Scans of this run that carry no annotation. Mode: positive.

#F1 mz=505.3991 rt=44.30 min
<peaks>
[193.0424:5]
[321.3085:9]
[389.4094:9]
[417.4655:8]
[420.2471:7]
[445.3762:13]
[446.2866:5]
[447.3460:9]
[459.4081:6]
[461.1385:5]
[469.5130:19]
[487.4249:100]
[488.4865:18]
[496.9917:26]
</peaks>

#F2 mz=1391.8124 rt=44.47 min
<peaks>
[511.2358:33]
[760.5435:100]
[842.5618:50]
[852.3596:45]
[1015.3153:35]
[1037.6139:75]
[1065.5049:44]
[1067.8645:42]
[1145.6344:60]
[1202.8955:37]
[1247.4054:53]
[1329.9020:54]
[1334.3925:32]
[1374.2457:38]
</peaks>

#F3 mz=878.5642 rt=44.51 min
<peaks>
[286.9194:100]
[536.7845:7]
[597.4500:6]
[605.6768:5]
[615.6284:6]
[623.3831:6]
[698.6657:7]
[728.8790:5]
[804.7844:4]
[818.6119:7]
[819.8448:15]
[841.9568:6]
[860.6078:22]
[861.4860:14]
</peaks>

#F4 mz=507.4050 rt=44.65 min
<peaks>
[123.0399:7]
[225.0491:6]
[253.1748:8]
[409.4225:10]
[419.3308:6]
[447.4625:9]
[448.5117:4]
[451.1519:5]
[471.4467:12]
[477.5492:6]
[488.5983:8]
[489.4718:100]
[490.4443:8]
</peaks>

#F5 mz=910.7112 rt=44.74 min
<peaks>
[575.5513:36]
[650.6848:100]
[651.7875:17]
[700.6601:23]
[701.6990:18]
[748.3242:24]
[823.5840:23]
[825.7122:20]
[826.6389:26]
[850.7620:25]
[851.8328:18]
[881.2109:20]
[892.1747:26]
[892.9149:74]
</peaks>

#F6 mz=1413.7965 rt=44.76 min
<peaks>
[696.3269:3]
[697.3661:2]
[900.7614:1]
[901.6732:3]
[1047.8463:1]
[1266.2263:3]
[1266.8511:11]
[1267.8098:7]
[1268.7661:2]
[1413.8167:100]
</peaks>

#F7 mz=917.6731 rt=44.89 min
<peaks>
[92.1212:6]
[103.9424:7]
[139.0525:6]
[289.8504:6]
[380.9674:7]
[412.2671:6]
[469.3272:46]
[470.3320:100]
[471.3353:61]
[476.9570:7]
[485.6570:6]
</peaks>

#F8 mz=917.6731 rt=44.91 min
<peaks>
[469.4089:62]
[470.3918:100]
[471.4052:61]
</peaks>

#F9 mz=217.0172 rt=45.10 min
<peaks>
[114.1330:13]
[115.0264:18]
[129.0201:6]
[147.1108:6]
[155.0822:29]
[157.1689:100]
[173.1272:40]
[175.0916:9]
[176.0973:10]
[189.2162:5]
[199.1729:33]
</peaks>

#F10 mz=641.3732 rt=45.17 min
<peaks>
[95.0856:5]
[146.9820:100]
[211.2052:6]
[413.2056:6]
[495.4414:36]
[517.4230:21]
</peaks>

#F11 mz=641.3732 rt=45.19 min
<peaks>
[195.0732:5]
[469.3915:5]
[495.4583:16]
[517.4966:100]
[623.6137:16]
[624.6305:9]
</peaks>

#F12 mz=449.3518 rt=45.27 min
<peaks>
[85.0925:49]
[86.0682:21]
[99.0563:39]
[100.1158:21]
[141.0238:100]
[142.0264:81]
[143.0976:27]
[289.0636:31]
[290.1598:77]
[291.1098:62]
[307.1693:16]
[308.1765:68]
[309.2009:80]
[431.4182:42]
</peaks>

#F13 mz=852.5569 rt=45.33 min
<peaks>
[184.0675:30]
[287.0504:8]
[406.4663:15]
[653.6794:16]
[667.5504:7]
[700.7017:8]
[711.6274:6]
[765.6210:74]
[767.6586:16]
[793.6006:11]
[816.7043:20]
[818.7678:42]
[834.6810:100]
[852.5535:45]
</peaks>

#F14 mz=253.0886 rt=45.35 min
<peaks>
[109.1378:5]
[123.0631:11]
[138.1325:10]
[151.1200:8]
[169.0089:13]
[192.9923:43]
[195.0673:100]
[196.1229:30]
[207.2120:10]
[211.1180:60]
[221.2101:6]
[234.1357:8]
[235.1741:99]
[236.2167:23]
</peaks>

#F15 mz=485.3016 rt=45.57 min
<peaks>
[261.1933:6]
[353.1007:8]
[396.2921:7]
[397.4885:6]
[401.1792:13]
[411.4600:7]
[425.4759:11]
[427.2020:7]
[441.3960:13]
[448.4164:6]
[466.4549:32]
[467.4991:100]
[468.4290:22]
[476.2212:12]
</peaks>

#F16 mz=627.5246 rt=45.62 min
<peaks>
[270.2236:5]
[315.2565:10]
[339.3880:57]
[340.3304:100]
[341.3405:67]
[370.2430:5]
[469.4406:20]
[541.0760:7]
[568.7144:6]
[569.5497:10]
[584.9490:10]
[608.9216:7]
[609.6401:21]
[610.5566:11]
</peaks>

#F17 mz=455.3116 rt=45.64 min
<peaks>
[267.2213:14]
[273.1170:7]
[315.1792:23]
[323.2785:10]
[329.2545:26]
[394.3847:9]
[395.3680:16]
[396.2632:8]
[397.3395:8]
[419.3799:15]
[425.7997:8]
[436.4626:27]
[437.3373:100]
[438.4941:49]
</peaks>

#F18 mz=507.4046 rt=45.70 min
<peaks>
[225.1415:5]
[243.1622:5]
[377.4569:4]
[447.4862:18]
[448.5209:15]
[465.5348:6]
[471.6610:7]
[478.5728:6]
[488.5683:7]
[489.5394:100]
[490.4746:13]
</peaks>

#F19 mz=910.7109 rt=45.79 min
<peaks>
[282.9228:23]
[285.0226:17]
[467.3415:12]
[626.9548:11]
[648.6006:67]
[649.6822:53]
[650.5905:100]
[723.5864:12]
[791.7536:20]
[825.6083:19]
[826.4643:20]
[867.6576:21]
[879.3077:17]
[893.0056:15]
</peaks>

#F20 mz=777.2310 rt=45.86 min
<peaks>
[184.0162:73]
[281.0486:30]
[356.0970:28]
[371.1384:35]
[372.1371:36]
[429.1222:30]
[430.1175:38]
[445.1621:23]
[446.1324:28]
[503.2341:41]
[504.1840:72]
[742.1251:100]
[758.6971:27]
[759.7881:22]
</peaks>

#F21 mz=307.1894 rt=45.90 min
<peaks>
[71.0898:7]
[85.0327:18]
[99.0331:7]
[141.0785:16]
[148.9639:100]
[166.9764:25]
[289.1985:16]
</peaks>

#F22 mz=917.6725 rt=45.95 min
<peaks>
[469.3862:59]
[470.3867:100]
[471.3740:57]
</peaks>

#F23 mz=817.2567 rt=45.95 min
<peaks>
[184.0731:100]
[185.8988:9]
[190.1332:8]
[226.1227:7]
[287.7287:8]
[309.2756:9]
[337.8319:8]
[461.2044:44]
[463.2232:28]
[478.4560:8]
[481.2261:9]
[701.0341:8]
[715.0441:8]
</peaks>

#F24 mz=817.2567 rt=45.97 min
<peaks>
[183.9475:26]
[371.3782:10]
[461.2707:90]
[463.2672:86]
[594.0056:13]
[631.9182:13]
[632.7011:13]
[645.6490:13]
[756.7049:15]
[757.7579:33]
[758.6379:17]
[799.0509:25]
[799.7778:100]
[800.8082:25]
</peaks>

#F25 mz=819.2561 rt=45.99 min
<peaks>
[433.3809:11]
[459.4078:14]
[461.4556:24]
[481.3055:20]
[507.3664:12]
[634.7740:100]
[700.7029:12]
[758.5274:26]
[759.7775:18]
[760.5887:12]
[783.9037:13]
[789.0896:11]
[800.9758:26]
[801.8525:51]
</peaks>

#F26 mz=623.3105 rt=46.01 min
<peaks>
[249.2722:7]
[267.2635:89]
[313.2862:5]
[322.0941:56]
[339.3380:5]
[511.3908:5]
[562.7023:5]
[563.5278:9]
[567.3994:18]
[587.6805:4]
[588.5665:4]
[604.5626:23]
[605.6484:60]
[606.4561:100]
</peaks>

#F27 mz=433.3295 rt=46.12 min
<peaks>
[85.0448:44]
[99.0735:18]
[127.0186:54]
[141.0159:65]
[148.9045:93]
[275.0573:100]
[289.0687:99]
[293.1087:36]
[307.2025:23]
[320.8542:13]
[322.9060:11]
[414.4456:6]
[415.3753:49]
[416.4167:11]
</peaks>

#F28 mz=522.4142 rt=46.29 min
<peaks>
[184.0627:10]
[201.0388:6]
[437.3944:8]
[447.4763:16]
[449.4477:13]
[462.4578:19]
[464.1474:16]
[466.4036:11]
[478.3743:6]
[486.4635:6]
[503.1676:7]
[504.4602:100]
[505.4091:73]
[512.9894:6]
</peaks>

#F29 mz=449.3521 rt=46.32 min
<peaks>
[86.0715:13]
[99.0501:32]
[100.0585:12]
[141.0700:100]
[142.1056:72]
[143.1180:14]
[149.9834:9]
[151.0238:8]
[289.3084:42]
[290.2145:90]
[291.1872:76]
[308.1816:25]
[309.3347:31]
[431.4127:17]
</peaks>

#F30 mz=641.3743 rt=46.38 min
<peaks>
[194.9793:38]
[283.2619:19]
[284.1791:12]
[469.2758:32]
[495.5137:23]
[517.5516:84]
[582.9116:11]
[583.5479:19]
[605.5205:22]
[609.4044:10]
[622.6998:26]
[623.5443:100]
[624.5864:86]
[630.0457:10]
</peaks>

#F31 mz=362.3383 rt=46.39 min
<peaks>
[120.1265:7]
[135.8784:6]
[226.9212:5]
[243.1605:6]
[264.2682:22]
[325.0547:5]
[362.3395:100]
</peaks>

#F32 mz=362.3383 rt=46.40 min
<peaks>
[136.0845:42]
[149.1292:22]
[181.1130:25]
[243.2543:53]
[263.8065:28]
[280.0871:24]
[281.1663:30]
[301.3121:27]
[302.3134:100]
[305.1525:44]
[307.1808:40]
[319.2782:33]
[333.7864:19]
[346.3221:24]
</peaks>

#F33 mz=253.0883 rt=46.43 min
<peaks>
[59.0015:43]
[121.0375:6]
[151.0437:9]
[169.1688:6]
[193.0229:55]
[194.9860:96]
[196.1474:26]
[197.1448:10]
[207.1795:7]
[208.9649:5]
[210.9452:56]
[217.2606:23]
[235.1367:100]
[236.2361:26]
</peaks>

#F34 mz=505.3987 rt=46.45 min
<peaks>
[213.9599:8]
[236.0924:7]
[263.2616:11]
[305.3360:9]
[391.4380:16]
[393.2552:20]
[421.3393:8]
[443.4525:19]
[469.4105:7]
[473.7457:51]
[477.6719:10]
[486.8524:29]
[487.5088:100]
[488.4704:23]
</peaks>

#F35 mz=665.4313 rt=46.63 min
<peaks>
[146.9821:14]
[169.1373:5]
[217.0188:11]
[415.9895:5]
[423.1715:14]
[439.2039:11]
[479.2343:43]
[492.0197:6]
[497.2412:41]
[523.4986:7]
[535.2970:65]
[541.4797:22]
[591.3590:76]
[647.4235:100]
</peaks>

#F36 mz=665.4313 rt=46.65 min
<peaks>
[541.6105:5]
[553.3727:5]
[591.4697:12]
[609.3972:33]
[647.5529:100]
</peaks>

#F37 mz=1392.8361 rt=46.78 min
<peaks>
[611.3254:48]
[682.8499:47]
[694.2906:47]
[706.5499:61]
[868.7213:48]
[900.7823:56]
[1061.4900:48]
[1138.0581:49]
[1155.6873:52]
[1247.8566:59]
[1250.3706:100]
[1307.8334:64]
[1320.1407:97]
[1363.8385:85]
</peaks>

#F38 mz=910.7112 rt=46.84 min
<peaks>
[627.4721:21]
[650.5641:84]
[651.5569:46]
[682.5135:28]
[700.6091:24]
[726.6179:100]
[728.6674:21]
[754.7661:28]
[823.8437:31]
[826.5041:29]
[850.5622:33]
[852.6990:34]
[892.7736:53]
[893.6973:52]
</peaks>

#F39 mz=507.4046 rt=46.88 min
<peaks>
[224.9850:9]
[243.0419:6]
[253.1109:12]
[377.3646:5]
[433.2881:7]
[447.4359:19]
[448.3716:7]
[451.3616:8]
[461.5661:8]
[462.4790:5]
[471.4809:9]
[477.4533:5]
[489.5122:100]
[490.4775:27]
</peaks>

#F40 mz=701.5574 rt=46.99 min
<peaks>
[184.0177:100]
[641.5790:6]
[642.5584:12]
[683.6096:13]
</peaks>

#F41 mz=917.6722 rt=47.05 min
<peaks>
[469.4123:58]
[470.3904:100]
[471.3880:59]
</peaks>

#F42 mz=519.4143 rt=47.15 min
<peaks>
[357.4205:5]
[419.3966:7]
[423.5124:5]
[429.6608:5]
[431.4810:5]
[459.4273:12]
[460.4777:6]
[461.3644:15]
[463.2505:36]
[473.2154:6]
[475.5510:5]
[483.6505:18]
[501.4642:100]
[502.4510:20]
</peaks>

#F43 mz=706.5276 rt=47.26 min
<peaks>
[184.0735:100]
[185.0771:25]
[186.0779:11]
</peaks>

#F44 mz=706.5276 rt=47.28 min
<peaks>
[183.9631:100]
[184.9485:27]
[185.9508:12]
</peaks>

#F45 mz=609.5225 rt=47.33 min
<peaks>
[221.1867:9]
[225.2798:13]
[263.3140:21]
[267.1829:10]
[355.1237:100]
[369.3683:9]
[371.1945:15]
[469.5430:8]
[535.5139:8]
[549.4203:22]
[551.5286:12]
[573.6382:8]
[591.5172:92]
[592.4293:41]
</peaks>

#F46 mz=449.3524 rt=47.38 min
<peaks>
[85.0277:33]
[86.0458:14]
[99.0240:29]
[99.9864:17]
[141.0403:90]
[142.0089:73]
[143.0990:20]
[148.9482:16]
[289.0446:43]
[290.1177:100]
[291.1251:96]
[308.2433:27]
[309.1514:29]
[431.5005:23]
</peaks>

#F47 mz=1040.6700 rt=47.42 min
<peaks>
[518.5916:6]
[536.6705:41]
[716.6422:4]
[860.7555:16]
[878.9304:9]
[929.6866:4]
[955.6099:18]
[1022.0159:4]
[1022.8732:100]
[1023.7673:4]
</peaks>

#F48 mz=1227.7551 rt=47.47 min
<peaks>
[516.0234:29]
[520.5295:32]
[605.4293:28]
[816.6553:39]
[844.7724:100]
[848.3043:43]
[912.4606:34]
[913.7720:33]
[1013.3782:28]
[1066.5570:38]
[1142.5421:96]
[1168.6956:30]
[1183.5579:31]
[1209.8342:57]
</peaks>

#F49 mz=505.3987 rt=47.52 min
<peaks>
[162.9423:6]
[193.0852:5]
[370.7231:8]
[407.3703:5]
[429.2387:7]
[431.5011:8]
[440.9820:6]
[443.3895:8]
[445.4725:28]
[451.7144:6]
[469.4653:16]
[487.5473:100]
[488.4016:18]
[496.9836:20]
</peaks>

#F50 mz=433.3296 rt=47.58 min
<peaks>
[85.1054:46]
[99.0574:18]
[126.9909:67]
[141.0176:77]
[148.9415:59]
[275.0721:100]
[289.1541:96]
[293.1324:39]
[307.1508:34]
[320.9012:15]
[322.9269:11]
[414.4567:10]
[415.4694:55]
[416.3983:18]
</peaks>

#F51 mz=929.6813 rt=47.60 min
<peaks>
[286.9385:28]
[469.3428:94]
[483.3728:100]
</peaks>

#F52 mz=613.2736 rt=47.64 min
<peaks>
[239.1953:63]
[269.2320:5]
[327.3154:90]
[340.0129:37]
[594.7785:10]
[596.2023:100]
</peaks>

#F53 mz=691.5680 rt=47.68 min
<peaks>
[184.0734:100]
[185.0771:29]
[186.0778:13]
</peaks>

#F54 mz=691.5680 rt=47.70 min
<peaks>
[183.9929:100]
[185.0013:35]
[186.0045:15]
[673.6621:16]
</peaks>

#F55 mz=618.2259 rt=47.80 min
<peaks>
[529.5674:8]
[541.3818:8]
[555.5665:7]
[557.8535:18]
[558.7173:11]
[559.5629:22]
[560.4937:18]
[573.5109:10]
[576.6482:8]
[581.6445:14]
[582.8036:10]
[599.6221:97]
[600.6152:100]
[601.6638:43]
</peaks>

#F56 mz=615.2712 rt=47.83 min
<peaks>
[239.1855:49]
[240.2478:16]
[241.2094:11]
[327.3127:41]
[328.3274:56]
[329.2891:6]
[340.0560:8]
[341.0640:9]
[342.1489:24]
[596.6060:8]
[597.6377:33]
[598.3071:100]
</peaks>

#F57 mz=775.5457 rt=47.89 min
<peaks>
[184.0734:100]
[185.0774:11]
[339.2890:18]
[576.5068:5]
</peaks>

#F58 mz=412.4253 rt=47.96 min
<peaks>
[123.1163:4]
[171.0058:9]
[189.0160:18]
[217.0179:5]
[218.0224:8]
[300.3264:26]
[301.1412:100]
[338.3814:5]
[394.4051:6]
</peaks>

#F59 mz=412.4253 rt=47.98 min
<peaks>
[209.1068:6]
[217.0025:13]
[218.0805:11]
[255.0297:6]
[300.2863:27]
[301.0877:55]
[338.2812:10]
[342.2948:18]
[352.3349:11]
[354.3127:7]
[376.2081:6]
[377.3736:33]
[394.3165:100]
[395.3751:61]
</peaks>

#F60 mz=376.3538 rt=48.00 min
<peaks>
[109.1014:3]
[149.0835:2]
[154.8725:2]
[293.1868:3]
[302.1912:2]
[318.2748:2]
[376.3555:100]
</peaks>

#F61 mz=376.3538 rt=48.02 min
<peaks>
[122.1156:13]
[123.0144:14]
[138.0885:14]
[204.0970:11]
[298.3721:15]
[316.3063:24]
[317.0967:18]
[319.2287:22]
[321.1931:11]
[330.2871:12]
[340.3708:17]
[341.3060:23]
[358.4263:85]
[359.4037:100]
</peaks>

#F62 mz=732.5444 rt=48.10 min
<peaks>
[183.9836:100]
[184.9726:24]
[185.9413:12]
</peaks>

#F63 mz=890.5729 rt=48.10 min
<peaks>
[268.9802:4]
[286.9906:100]
[287.9939:18]
[305.0012:5]
[728.4646:5]
</peaks>

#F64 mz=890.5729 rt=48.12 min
<peaks>
[286.9370:100]
[287.9692:18]
[288.9938:5]
[585.6754:6]
[626.6456:11]
[648.6690:4]
[705.8360:5]
[728.5864:6]
[752.7507:5]
[789.6739:9]
[803.6837:10]
[831.7146:6]
[832.8157:5]
[872.6126:18]
</peaks>

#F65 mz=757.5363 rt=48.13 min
<peaks>
[155.0104:12]
[184.0735:100]
[185.0771:29]
[186.0780:18]
[265.2512:5]
[339.2896:17]
[574.4894:6]
</peaks>

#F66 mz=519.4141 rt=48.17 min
<peaks>
[262.2140:5]
[384.2206:5]
[459.4440:18]
[461.4029:8]
[473.4655:6]
[477.5373:8]
[483.7109:5]
[491.4006:7]
[501.4861:100]
[502.4641:16]
</peaks>

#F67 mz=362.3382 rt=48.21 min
<peaks>
[150.1159:6]
[165.0783:6]
[183.1821:8]
[201.9171:7]
[259.2413:6]
[260.1785:6]
[269.1891:6]
[274.1622:8]
[291.3180:5]
[302.2689:26]
[305.2809:8]
[343.1235:9]
[344.3528:100]
[345.4019:25]
</peaks>

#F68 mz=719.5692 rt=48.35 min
<peaks>
[183.9826:100]
[701.6526:18]
</peaks>

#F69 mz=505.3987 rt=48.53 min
<peaks>
[221.1531:7]
[379.4199:7]
[385.4084:7]
[431.4085:9]
[445.5369:18]
[447.5179:19]
[448.4181:10]
[449.3567:24]
[461.5268:7]
[464.1309:8]
[469.5295:7]
[487.5081:100]
[488.5152:18]
[497.2450:17]
</peaks>

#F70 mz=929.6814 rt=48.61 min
<peaks>
[185.1224:4]
[286.9906:26]
[469.3288:100]
[483.3445:99]
[591.8915:4]
</peaks>

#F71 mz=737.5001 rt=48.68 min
<peaks>
[183.9782:40]
[464.4600:10]
[482.4805:100]
[483.5447:83]
[552.6755:21]
[596.6063:35]
[639.6788:13]
[661.7850:9]
[677.5539:27]
[678.6269:46]
[679.7209:29]
[718.8486:19]
[719.6724:37]
[720.7865:14]
</peaks>

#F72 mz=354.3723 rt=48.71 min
<peaks>
[102.9993:89]
[175.0338:43]
[318.2764:5]
[336.3519:100]
[337.2944:25]
</peaks>

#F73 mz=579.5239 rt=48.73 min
<peaks>
[134.9896:10]
[137.0266:12]
[149.0478:9]
[239.1784:45]
[240.1538:40]
[247.2042:17]
[248.1719:19]
[265.2087:91]
[266.2074:100]
[267.1725:8]
[321.2695:19]
[322.2746:28]
[504.5666:26]
[561.4823:13]
</peaks>

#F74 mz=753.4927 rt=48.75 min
<peaks>
[146.9819:100]
[184.0733:44]
[185.0771:5]
[547.4725:23]
[548.4759:30]
[569.4543:40]
[570.4570:60]
[693.4461:10]
[694.4500:17]
</peaks>

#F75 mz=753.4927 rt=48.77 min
<peaks>
[569.5850:15]
[570.5919:24]
[693.5443:73]
[694.5874:100]
[710.6133:5]
</peaks>

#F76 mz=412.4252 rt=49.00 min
<peaks>
[216.9946:8]
[217.9948:14]
[282.3007:13]
[300.3307:23]
[301.1156:71]
[338.3247:21]
[340.3877:8]
[352.3113:17]
[354.2967:7]
[370.3096:7]
[376.4567:10]
[384.4653:7]
[394.3028:100]
[395.4071:48]
</peaks>

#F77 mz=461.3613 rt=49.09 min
<peaks>
[83.0414:5]
[85.0253:40]
[99.0371:43]
[113.0190:13]
[141.0082:77]
[148.9214:21]
[155.0705:71]
[166.9290:4]
[289.0602:100]
[303.0906:92]
[307.1244:49]
[321.1397:35]
</peaks>

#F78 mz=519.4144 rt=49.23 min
<peaks>
[221.0596:20]
[223.0961:22]
[280.9929:7]
[295.1705:11]
[355.0992:9]
[357.1968:30]
[431.1625:18]
[445.4856:8]
[459.2854:13]
[461.3813:20]
[473.4355:8]
[483.4834:14]
[501.3953:100]
[502.4415:17]
</peaks>

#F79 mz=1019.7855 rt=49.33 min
<peaks>
[443.1335:9]
[679.0890:8]
[707.5440:11]
[758.6852:16]
[759.5153:100]
[760.4805:10]
[881.6417:18]
[883.6902:8]
[908.5335:8]
[959.7499:29]
[983.8225:10]
[992.6405:10]
[1000.8829:19]
[1001.9247:31]
</peaks>

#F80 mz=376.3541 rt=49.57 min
<peaks>
[140.8634:2]
[162.9212:2]
[302.1858:3]
[358.2823:1]
[376.3556:100]
</peaks>

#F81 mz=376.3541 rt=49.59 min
<peaks>
[108.8832:7]
[161.2018:8]
[237.1599:8]
[262.2485:9]
[278.3028:9]
[293.2744:7]
[306.7151:7]
[316.2525:12]
[317.2206:14]
[319.1396:12]
[348.3503:9]
[358.3538:100]
[359.2628:70]
[360.1935:15]
</peaks>

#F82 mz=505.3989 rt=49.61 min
<peaks>
[349.2199:4]
[422.8439:7]
[431.2573:5]
[443.4947:6]
[445.4751:10]
[447.3799:12]
[459.4525:7]
[463.5231:6]
[469.5175:11]
[476.8138:4]
[486.5714:14]
[487.4583:100]
[488.5515:12]
[496.8476:11]
</peaks>

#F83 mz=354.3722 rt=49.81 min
<peaks>
[102.9816:100]
[174.9734:52]
[296.1991:4]
[336.3237:30]
[337.2532:29]
</peaks>

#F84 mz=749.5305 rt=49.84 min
<peaks>
[184.0736:100]
[185.0772:18]
[275.3138:5]
[387.2167:4]
[540.8130:4]
[749.5330:10]
</peaks>

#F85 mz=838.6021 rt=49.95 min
<peaks>
[651.6006:10]
[652.6981:18]
[653.6119:100]
[780.7214:9]
</peaks>

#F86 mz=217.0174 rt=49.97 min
<peaks>
[111.0440:8]
[114.0912:6]
[155.0706:31]
[157.0970:3]
[173.0810:18]
[199.0970:2]
[217.0183:100]
</peaks>

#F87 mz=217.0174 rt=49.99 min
<peaks>
[114.0574:7]
[115.0397:4]
[133.1233:4]
[155.0875:29]
[157.0874:100]
[171.1830:5]
[173.0282:42]
[199.1781:49]
[200.0616:4]
</peaks>

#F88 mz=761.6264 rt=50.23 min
<peaks>
[183.9642:100]
[185.0260:13]
[523.2817:5]
[576.6401:16]
[702.6578:6]
[703.6838:14]
[743.7334:11]
</peaks>

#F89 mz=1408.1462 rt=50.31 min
<peaks>
[703.7336:91]
[704.6768:100]
[705.6262:25]
[718.6794:5]
[886.7275:50]
[887.7081:75]
[888.6969:22]
</peaks>

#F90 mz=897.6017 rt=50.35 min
<peaks>
[519.6053:4]
[615.7809:9]
[637.7537:11]
[654.5903:5]
[689.5554:6]
[703.6672:100]
[707.5850:5]
[712.6083:12]
[713.7610:5]
[765.6508:8]
[809.8004:5]
[837.8723:5]
[879.7325:17]
[880.6335:8]
</peaks>

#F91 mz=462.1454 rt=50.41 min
<peaks>
[147.0658:6]
[149.0451:23]
[150.0437:7]
[184.0726:4]
[325.9844:5]
[341.0179:34]
[342.0185:100]
[359.0291:26]
[360.0293:81]
[430.0900:28]
</peaks>

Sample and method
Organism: Homo sapiens
Instrument: LTQ Orbitrap Velos
This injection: method: lipidomics, positive mode; treatment: mock infection; time: 0 hours; material: Calu-3 2B4 cells
Data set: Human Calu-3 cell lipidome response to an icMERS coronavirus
